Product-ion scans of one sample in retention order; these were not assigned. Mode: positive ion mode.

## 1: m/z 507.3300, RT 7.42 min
mz 381.3516 intens 5
mz 505.3340 intens 10
mz 507.3289 intens 100

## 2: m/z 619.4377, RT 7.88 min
mz 289.9415 intens 5
mz 291.9339 intens 7
mz 331.9557 intens 6
mz 349.9639 intens 4
mz 351.9544 intens 5
mz 393.9698 intens 8
mz 413.9726 intens 9
mz 415.9749 intens 9
mz 416.9593 intens 3
mz 455.9884 intens 15
mz 457.9793 intens 3
mz 475.9897 intens 14
mz 477.9895 intens 23
mz 478.9840 intens 3
mz 540.0068 intens 58
mz 541.0062 intens 6
mz 558.0152 intens 18
mz 619.4393 intens 100

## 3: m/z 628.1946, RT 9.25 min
mz 73.0482 intens 8
mz 149.0432 intens 8
mz 207.0313 intens 8
mz 223.0620 intens 56
mz 224.0638 intens 11
mz 225.0411 intens 15
mz 266.9968 intens 18
mz 281.0488 intens 24
mz 285.0090 intens 25
mz 299.0608 intens 38
mz 300.0614 intens 10
mz 341.0162 intens 10
mz 355.0696 intens 100
mz 356.0695 intens 34
mz 357.0676 intens 18
mz 359.0250 intens 18
mz 371.1007 intens 25
mz 429.0879 intens 8

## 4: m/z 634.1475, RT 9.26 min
mz 223.0625 intens 10
mz 225.0595 intens 12
mz 226.0608 intens 6
mz 226.9509 intens 9
mz 227.0419 intens 7
mz 283.0466 intens 8
mz 286.0124 intens 10
mz 287.0076 intens 6
mz 300.0654 intens 8
mz 301.0601 intens 12
mz 355.0673 intens 5
mz 356.0706 intens 21
mz 357.0694 intens 15
mz 358.0670 intens 28
mz 359.0658 intens 7
mz 360.0264 intens 6
mz 362.0189 intens 7
mz 634.1512 intens 100

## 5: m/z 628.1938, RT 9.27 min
mz 73.0490 intens 8
mz 223.0622 intens 53
mz 224.0649 intens 19
mz 225.0432 intens 21
mz 266.9968 intens 17
mz 281.0503 intens 23
mz 285.0076 intens 29
mz 286.0106 intens 10
mz 297.0839 intens 8
mz 299.0628 intens 38
mz 300.0598 intens 11
mz 341.0157 intens 7
mz 355.0689 intens 100
mz 356.0695 intens 32
mz 357.0676 intens 17
mz 359.0302 intens 21
mz 371.1002 intens 20
mz 372.1043 intens 9

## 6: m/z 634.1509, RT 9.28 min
mz 158.9653 intens 7
mz 223.0629 intens 14
mz 225.0570 intens 13
mz 226.9497 intens 14
mz 287.0055 intens 10
mz 299.0627 intens 8
mz 300.0587 intens 12
mz 301.0622 intens 7
mz 355.0738 intens 12
mz 356.0732 intens 10
mz 357.0653 intens 22
mz 358.0767 intens 19
mz 360.0375 intens 12
mz 372.0992 intens 11
mz 631.4001 intens 9
mz 634.1529 intens 100

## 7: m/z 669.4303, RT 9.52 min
mz 87.0438 intens 8
mz 203.1267 intens 4
mz 646.4271 intens 5
mz 669.4310 intens 100

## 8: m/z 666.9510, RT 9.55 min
mz 87.0446 intens 100
mz 203.1266 intens 27
mz 646.4313 intens 33

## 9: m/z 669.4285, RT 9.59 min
mz 87.0435 intens 15
mz 203.1300 intens 6
mz 646.4340 intens 10
mz 669.4305 intens 100

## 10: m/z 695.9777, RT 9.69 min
mz 87.0456 intens 100
mz 88.0503 intens 16
mz 203.1245 intens 17
mz 399.2338 intens 15

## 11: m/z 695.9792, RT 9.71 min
mz 87.0454 intens 100
mz 203.1277 intens 35
mz 675.4484 intens 55

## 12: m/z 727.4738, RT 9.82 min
mz 87.0443 intens 13
mz 203.1293 intens 3
mz 724.1491 intens 3
mz 724.8111 intens 4
mz 725.1471 intens 11
mz 725.4769 intens 4
mz 725.8314 intens 4
mz 727.4746 intens 100

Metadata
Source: Mus musculus
Mass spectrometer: maXis
Study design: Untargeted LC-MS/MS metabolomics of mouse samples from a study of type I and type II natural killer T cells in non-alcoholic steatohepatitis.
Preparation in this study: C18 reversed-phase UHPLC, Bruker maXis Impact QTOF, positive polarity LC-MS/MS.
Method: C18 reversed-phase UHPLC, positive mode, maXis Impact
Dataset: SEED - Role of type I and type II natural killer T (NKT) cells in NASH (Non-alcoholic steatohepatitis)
